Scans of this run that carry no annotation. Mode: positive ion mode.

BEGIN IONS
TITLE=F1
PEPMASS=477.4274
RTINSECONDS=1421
475.4099 2
477.4272 100
END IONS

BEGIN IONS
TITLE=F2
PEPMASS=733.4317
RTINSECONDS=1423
417.1720 3
417.2071 8
418.2130 4
419.2207 3
431.1860 14
431.2227 4
432.1909 9
432.2296 4
433.2374 11
434.2436 5
445.2007 14
445.2356 4
446.2070 10
447.2183 11
448.2218 4
459.2184 8
460.2237 13
461.2318 12
473.2307 4
505.2235 5
533.2545 4
733.4302 100
END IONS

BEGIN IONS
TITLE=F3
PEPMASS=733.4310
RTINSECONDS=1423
403.1915 4
405.2050 3
417.2063 5
418.2122 3
419.2209 4
431.1865 10
432.1911 5
432.2282 3
433.2383 13
434.2414 4
445.2005 15
445.2376 3
446.2068 10
447.2156 8
459.2169 8
460.2243 13
461.2305 12
462.2356 3
473.2322 3
474.2375 4
505.2229 5
733.4311 100
END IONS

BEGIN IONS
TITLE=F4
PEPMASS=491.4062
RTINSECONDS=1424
491.4062 100
END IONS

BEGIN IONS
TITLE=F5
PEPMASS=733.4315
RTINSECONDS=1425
417.2069 5
418.2116 4
419.2221 5
431.1855 12
431.2232 3
432.1913 7
433.1991 3
433.2380 13
434.2425 5
445.2021 17
445.2362 4
446.2079 12
447.2159 10
448.2216 4
459.2177 8
460.2243 13
461.2315 13
462.2349 4
473.2335 3
505.2226 5
673.4095 3
733.4311 100
END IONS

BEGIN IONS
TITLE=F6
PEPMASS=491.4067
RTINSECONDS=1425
489.4255 2
491.4060 100
END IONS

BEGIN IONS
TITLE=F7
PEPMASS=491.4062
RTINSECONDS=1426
491.4059 100
END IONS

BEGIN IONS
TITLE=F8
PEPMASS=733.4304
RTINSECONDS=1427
417.2066 7
418.2126 4
419.2224 4
431.1859 15
431.2221 5
432.1906 8
432.2275 5
433.2379 17
434.2440 6
445.2014 20
445.2376 4
446.2070 12
447.2158 9
448.2185 4
459.2159 8
460.2247 14
461.2303 14
473.2321 6
474.2404 4
505.2245 5
673.4118 4
733.4306 100
END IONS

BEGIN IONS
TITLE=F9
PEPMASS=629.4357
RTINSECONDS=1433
90.9764 14
561.4476 100
562.4510 33
563.4542 7
627.5314 3
627.6013 3
END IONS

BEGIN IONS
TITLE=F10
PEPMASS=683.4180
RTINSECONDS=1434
683.4184 100
683.5427 4
683.6312 1
END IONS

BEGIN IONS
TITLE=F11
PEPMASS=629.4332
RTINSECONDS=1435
90.9766 13
561.4467 100
562.4501 37
563.4532 6
627.5309 5
627.6031 5
END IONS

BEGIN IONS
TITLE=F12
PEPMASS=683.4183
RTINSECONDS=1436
595.3735 2
636.4492 4
683.4187 100
END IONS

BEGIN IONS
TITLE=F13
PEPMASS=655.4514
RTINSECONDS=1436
90.9769 7
587.4626 100
588.4659 34
589.4684 5
END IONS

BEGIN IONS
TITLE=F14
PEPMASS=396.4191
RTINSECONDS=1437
130.1584 2
396.4194 100
END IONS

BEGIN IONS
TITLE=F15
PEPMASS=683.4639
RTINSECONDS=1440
432.3002 5
595.3748 52
596.3760 26
597.3812 5
613.4791 9
614.4821 7
621.4266 15
622.4294 11
636.4501 100
637.4535 47
638.4551 12
END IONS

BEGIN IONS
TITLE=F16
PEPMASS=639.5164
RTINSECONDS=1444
639.5169 100
END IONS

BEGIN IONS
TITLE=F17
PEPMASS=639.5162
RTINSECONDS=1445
637.5513 4
639.5161 100
END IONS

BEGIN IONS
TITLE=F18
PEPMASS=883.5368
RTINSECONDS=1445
420.2308 8
421.2381 10
447.2177 8
459.2179 13
460.2257 17
461.1980 17
461.2316 12
462.2050 9
475.2130 29
476.2207 17
477.2285 14
485.2340 7
488.2206 15
489.2282 13
503.2448 58
521.2546 10
533.2549 9
591.2590 22
593.2753 9
608.2624 19
609.2703 100
883.5367 19
END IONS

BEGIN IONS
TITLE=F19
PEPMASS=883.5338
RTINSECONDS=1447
421.2383 8
433.2379 9
445.2014 10
447.2161 9
459.2172 12
460.2248 20
461.1962 16
461.2314 14
462.2039 10
475.2124 21
476.2196 18
477.2279 14
488.2199 14
489.2282 14
503.2432 50
521.2543 10
533.2534 12
591.2595 21
593.2759 12
608.2634 18
609.2701 100
883.5350 22
END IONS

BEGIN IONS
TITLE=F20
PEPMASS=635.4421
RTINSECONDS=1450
228.1474 2
243.1357 4
359.2192 4
430.2844 6
579.3798 11
580.3820 5
605.3954 11
606.3989 6
620.4196 2
633.4544 3
635.4420 100
END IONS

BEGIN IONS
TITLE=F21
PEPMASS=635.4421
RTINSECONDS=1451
228.1126 2
228.1492 1
243.1358 4
359.2189 2
377.2839 1
430.2844 6
431.2868 2
577.3640 1
579.3797 15
580.3844 5
581.3875 1
605.3959 13
606.3995 6
607.4030 1
620.4207 1
633.4557 1
635.4424 100
END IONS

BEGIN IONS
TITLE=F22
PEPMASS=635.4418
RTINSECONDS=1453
228.1125 2
228.1475 2
243.1360 4
244.1382 1
359.2193 1
377.2821 1
430.2842 8
431.2880 3
563.3481 1
575.3503 1
577.3612 1
578.3690 1
579.3807 15
580.3832 5
581.3870 1
605.3954 13
606.3988 6
607.4017 1
620.4193 1
621.4205 1
633.4534 1
635.4433 100
END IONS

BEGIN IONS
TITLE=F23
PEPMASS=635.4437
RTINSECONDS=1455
228.1126 2
228.1489 3
243.1360 4
430.2841 11
431.2885 3
563.3450 2
579.3806 21
580.3834 9
605.3959 12
606.3998 5
635.4426 100
END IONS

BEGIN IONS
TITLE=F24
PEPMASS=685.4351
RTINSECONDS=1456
685.4350 100
END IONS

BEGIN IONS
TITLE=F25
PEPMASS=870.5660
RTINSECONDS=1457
431.1866 33
432.1921 17
433.2384 39
434.2437 18
445.2021 41
446.2087 35
447.2168 33
448.2216 10
459.2177 66
460.2249 100
461.2320 79
462.2363 21
473.2334 15
505.2231 37
506.2263 12
519.2383 11
533.2546 85
534.2580 30
592.2678 26
593.2754 88
594.2789 30
870.5647 16
END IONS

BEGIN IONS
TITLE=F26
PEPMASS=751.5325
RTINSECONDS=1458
88.1126 1
495.2913 4
497.3055 2
685.4342 5
686.4352 1
751.5323 100
END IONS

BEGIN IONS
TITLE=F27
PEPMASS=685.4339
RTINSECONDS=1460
685.4341 100
END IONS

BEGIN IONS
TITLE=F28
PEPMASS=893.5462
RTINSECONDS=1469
495.1788 3
496.1801 1
509.1944 4
510.2014 20
511.2043 9
512.2121 2
523.2098 3
524.2170 12
525.2203 4
538.2323 3
539.2408 100
540.2437 35
541.2470 6
583.2300 4
584.2336 1
614.2480 5
615.2563 30
616.2593 13
617.2627 2
893.5537 63
END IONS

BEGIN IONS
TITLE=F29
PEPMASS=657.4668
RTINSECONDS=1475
90.9769 16
589.4797 100
590.4824 34
591.4826 6
655.5615 8
END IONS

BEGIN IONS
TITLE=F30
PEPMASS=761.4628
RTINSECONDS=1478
403.1927 4
417.2068 4
418.2125 4
419.2207 4
431.1868 10
431.2196 4
432.1919 4
432.2286 4
433.1994 4
433.2376 13
434.2439 5
445.2017 10
446.2062 11
447.2176 8
448.2201 4
459.2171 8
460.2238 15
461.2322 12
473.2313 4
533.2521 5
701.4385 4
761.4628 100
END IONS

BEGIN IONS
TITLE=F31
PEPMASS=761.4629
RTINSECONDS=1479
417.2073 7
418.2147 3
419.2223 4
431.1857 12
431.2226 5
432.1924 7
432.2287 4
433.1981 3
433.2380 13
434.2428 8
445.2007 14
445.2380 3
446.2087 14
447.2146 11
448.2209 5
459.2184 8
460.2245 15
461.2317 16
473.2330 6
505.2225 5
533.2551 5
761.4630 100
END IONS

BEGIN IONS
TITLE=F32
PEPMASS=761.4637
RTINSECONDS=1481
417.2064 5
418.2132 4
419.2221 5
431.1861 14
431.2226 4
432.1912 6
432.2285 4
433.2385 16
434.2430 8
445.2014 17
445.2383 5
446.2078 12
446.2436 4
447.2159 10
448.2208 4
459.2174 8
460.2248 16
461.2314 15
473.2330 4
505.2238 5
533.2550 5
761.4625 100
END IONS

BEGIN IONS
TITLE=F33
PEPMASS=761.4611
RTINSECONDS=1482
417.2067 7
418.2126 4
419.2221 4
431.1861 13
431.2214 5
432.1922 8
433.1993 4
433.2386 16
434.2433 7
445.2020 19
445.2375 5
446.2087 14
447.2163 13
459.2179 9
460.2242 17
461.2313 16
462.2376 5
473.2328 4
474.2391 4
505.2238 6
533.2545 5
761.4628 100
END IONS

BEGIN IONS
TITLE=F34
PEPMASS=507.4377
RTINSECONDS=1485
505.4589 6
507.4376 100
END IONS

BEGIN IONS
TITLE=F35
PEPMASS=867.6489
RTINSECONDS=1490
417.2068 6
431.1855 19
431.2216 6
432.1927 8
433.2377 25
434.2440 6
445.2014 29
445.2371 5
446.2084 18
447.2169 18
459.2165 46
460.2246 65
461.2321 46
473.2328 11
491.2430 7
505.2228 25
519.2380 6
533.2534 59
592.2657 22
593.2745 100
594.2797 5
867.6455 22
END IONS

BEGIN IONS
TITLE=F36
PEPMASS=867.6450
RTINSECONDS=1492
417.2076 5
431.1861 17
431.2228 6
432.1937 7
433.2382 25
434.2461 5
445.2019 30
446.2090 18
447.2164 16
459.2177 47
460.2253 58
461.2326 45
473.2334 11
477.2276 6
487.2488 5
505.2230 27
519.2390 8
533.2537 62
592.2675 20
593.2748 100
594.2778 7
867.6447 13
END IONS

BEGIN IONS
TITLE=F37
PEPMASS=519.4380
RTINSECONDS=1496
517.3700 12
519.4380 100
END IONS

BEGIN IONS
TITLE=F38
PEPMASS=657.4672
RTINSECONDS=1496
90.9767 11
589.4799 100
590.4828 39
591.4858 7
END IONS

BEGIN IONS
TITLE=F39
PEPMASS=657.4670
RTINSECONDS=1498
90.9765 17
589.4800 100
590.4831 34
591.4859 7
655.5596 3
END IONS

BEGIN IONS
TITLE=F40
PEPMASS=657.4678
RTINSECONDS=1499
90.9767 14
589.4796 100
590.4830 42
591.4859 7
655.5638 3
655.6002 2
END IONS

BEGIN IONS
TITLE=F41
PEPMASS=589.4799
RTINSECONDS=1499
587.5023 3
587.5361 3
589.4791 100
END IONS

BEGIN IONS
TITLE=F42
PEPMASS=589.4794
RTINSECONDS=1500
589.4267 12
589.4797 100
END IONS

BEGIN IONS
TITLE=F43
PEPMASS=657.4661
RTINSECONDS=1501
90.9764 12
589.4796 100
590.4830 38
591.4867 7
END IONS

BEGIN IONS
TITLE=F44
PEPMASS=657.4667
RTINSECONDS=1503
90.9768 22
589.4789 100
590.4828 40
591.4855 9
655.5618 5
END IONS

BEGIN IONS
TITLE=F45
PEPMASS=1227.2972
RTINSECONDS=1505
1225.2979 64
1227.2975 100
END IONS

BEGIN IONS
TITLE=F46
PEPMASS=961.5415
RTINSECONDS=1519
510.2014 24
511.2062 6
524.2164 9
539.2396 35
540.2447 14
615.2553 19
616.2614 6
636.2288 5
637.2366 7
893.5532 100
894.5566 57
895.5612 20
915.5349 19
916.5363 10
END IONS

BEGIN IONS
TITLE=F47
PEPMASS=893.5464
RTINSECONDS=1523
495.1765 4
509.1929 4
510.2006 23
511.2025 8
512.2084 2
523.2087 3
524.2161 12
525.2200 4
538.2322 2
539.2397 68
540.2435 26
541.2457 4
583.2310 3
614.2455 4
615.2560 42
616.2585 15
617.2612 3
893.5523 100
END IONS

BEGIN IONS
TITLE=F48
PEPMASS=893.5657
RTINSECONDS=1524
495.1784 4
509.1927 5
510.2014 23
511.2051 8
512.2103 2
523.2103 3
524.2163 12
525.2208 4
538.2298 3
539.2413 69
540.2444 23
541.2468 4
583.2304 3
614.2480 2
615.2572 46
616.2599 14
617.2649 4
893.5539 100
END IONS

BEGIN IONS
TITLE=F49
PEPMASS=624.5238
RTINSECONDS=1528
623.5212 100
624.5241 43
END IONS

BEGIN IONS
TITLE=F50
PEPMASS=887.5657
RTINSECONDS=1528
417.2061 3
431.1854 8
432.1913 5
433.1996 3
433.2372 10
434.2424 6
445.2018 11
445.2363 4
446.2076 8
447.2162 9
448.2206 3
459.2168 19
460.2235 20
461.2312 16
462.2354 5
473.2326 5
474.2385 5
505.2221 8
519.2377 3
533.2532 8
534.2552 3
887.5654 100
END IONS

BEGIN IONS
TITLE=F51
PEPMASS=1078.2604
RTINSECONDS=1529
1077.2590 100
1078.2024 4
1078.2609 94
END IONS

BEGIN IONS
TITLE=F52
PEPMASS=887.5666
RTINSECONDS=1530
417.2060 3
431.1856 9
432.1907 3
433.2377 10
434.2433 6
445.2012 10
445.2363 4
446.2077 9
447.2166 10
448.2203 4
459.2169 19
460.2235 23
461.2310 17
462.2347 6
473.2324 7
474.2380 5
487.2481 3
505.2222 10
519.2375 3
533.2538 10
534.2571 4
887.5671 100
END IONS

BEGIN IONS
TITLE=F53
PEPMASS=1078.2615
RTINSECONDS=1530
73.0466 3
1078.2614 100
END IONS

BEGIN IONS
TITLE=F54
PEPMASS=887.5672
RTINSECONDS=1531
431.1862 12
432.1923 6
432.2295 4
433.2381 15
434.2426 7
445.2015 14
445.2386 4
446.2079 13
447.2167 14
448.2202 4
459.2174 27
460.2243 32
461.2313 26
462.2360 8
473.2333 10
474.2383 6
487.2495 4
505.2227 11
506.2258 5
533.2538 13
534.2574 5
887.5673 100
END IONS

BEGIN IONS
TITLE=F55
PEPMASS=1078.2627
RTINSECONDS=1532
226.9504 5
1078.2629 100
END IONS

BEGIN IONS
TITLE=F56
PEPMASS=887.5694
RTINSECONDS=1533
431.1853 9
432.1909 5
433.2376 13
434.2428 7
445.2012 12
445.2368 4
446.2074 9
447.2163 10
448.2203 4
459.2169 22
460.2237 24
461.2314 21
462.2354 6
473.2321 8
474.2379 5
487.2478 4
505.2220 9
506.2259 4
533.2540 10
534.2563 5
870.5639 4
887.5663 100
END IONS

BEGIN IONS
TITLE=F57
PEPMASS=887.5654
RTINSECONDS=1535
431.1866 9
432.1914 6
433.2382 12
434.2430 6
445.2024 12
445.2375 3
446.2082 9
447.2166 10
459.2176 23
460.2242 25
461.2320 20
462.2361 7
473.2319 8
474.2375 4
487.2473 4
505.2227 9
533.2545 11
534.2575 4
870.5627 7
871.5688 4
885.5530 8
887.5675 100
END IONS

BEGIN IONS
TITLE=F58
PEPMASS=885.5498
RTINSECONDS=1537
417.2060 14
431.1865 41
431.2219 16
432.1924 20
433.2382 38
434.2437 19
445.2024 53
445.2388 16
446.2088 36
447.2166 40
459.2182 100
460.2241 98
461.2324 88
462.2383 19
473.2330 32
474.2391 19
487.2501 17
505.2229 44
533.2553 53
870.5656 47
871.5677 23
885.5533 91
END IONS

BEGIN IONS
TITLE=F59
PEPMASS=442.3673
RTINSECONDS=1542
93.0701 13
149.0600 14
176.0702 79
177.0740 8
442.3670 100
END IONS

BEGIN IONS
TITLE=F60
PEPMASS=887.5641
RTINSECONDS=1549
431.1847 8
433.2368 10
445.2010 13
445.2371 11
446.2069 10
447.2146 10
459.2168 59
459.2529 8
460.2220 38
461.2303 23
473.2320 34
474.2368 11
487.2481 13
505.2224 11
515.2433 13
533.2538 8
575.2642 100
576.2672 39
869.5566 10
870.5578 10
885.5505 42
887.5616 28
END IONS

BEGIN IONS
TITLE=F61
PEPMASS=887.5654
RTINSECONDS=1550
431.1851 10
433.2368 8
434.2439 6
445.2009 16
445.2372 11
446.2069 9
447.2146 8
459.2168 52
460.2222 34
461.2304 18
473.2326 27
474.2365 12
487.2480 12
505.2224 8
515.2431 16
575.2637 100
576.2667 39
577.2692 7
869.5553 12
870.5574 9
885.5502 52
887.5612 26
END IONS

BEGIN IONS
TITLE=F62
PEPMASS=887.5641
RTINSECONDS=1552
431.1858 12
433.2373 13
434.2426 7
445.2003 17
445.2370 12
446.2072 11
447.2154 10
459.2169 55
460.2226 40
461.2303 20
473.2323 34
474.2366 14
487.2479 14
505.2222 12
515.2430 16
575.2643 100
576.2670 37
577.2705 8
869.5562 13
870.5591 9
885.5507 67
887.5614 27
END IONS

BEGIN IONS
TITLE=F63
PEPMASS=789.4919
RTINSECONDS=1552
405.2068 5
417.2062 6
418.2108 4
419.2222 8
431.1845 12
433.2359 13
434.2435 9
445.2007 15
445.2382 7
446.2076 12
447.2157 10
459.2177 10
460.2234 16
461.2299 19
462.2346 6
473.2310 5
505.2230 7
533.2531 5
729.4691 5
789.4935 100
END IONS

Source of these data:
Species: Pseudo-nitzschia multistriata
MS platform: Bruker Daltonics maXis series
Study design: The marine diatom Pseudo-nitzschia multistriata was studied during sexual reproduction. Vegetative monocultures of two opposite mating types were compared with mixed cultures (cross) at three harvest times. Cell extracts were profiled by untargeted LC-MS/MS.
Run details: material: cell pellet endo-metabolites; medium: artificial sea water
Dataset: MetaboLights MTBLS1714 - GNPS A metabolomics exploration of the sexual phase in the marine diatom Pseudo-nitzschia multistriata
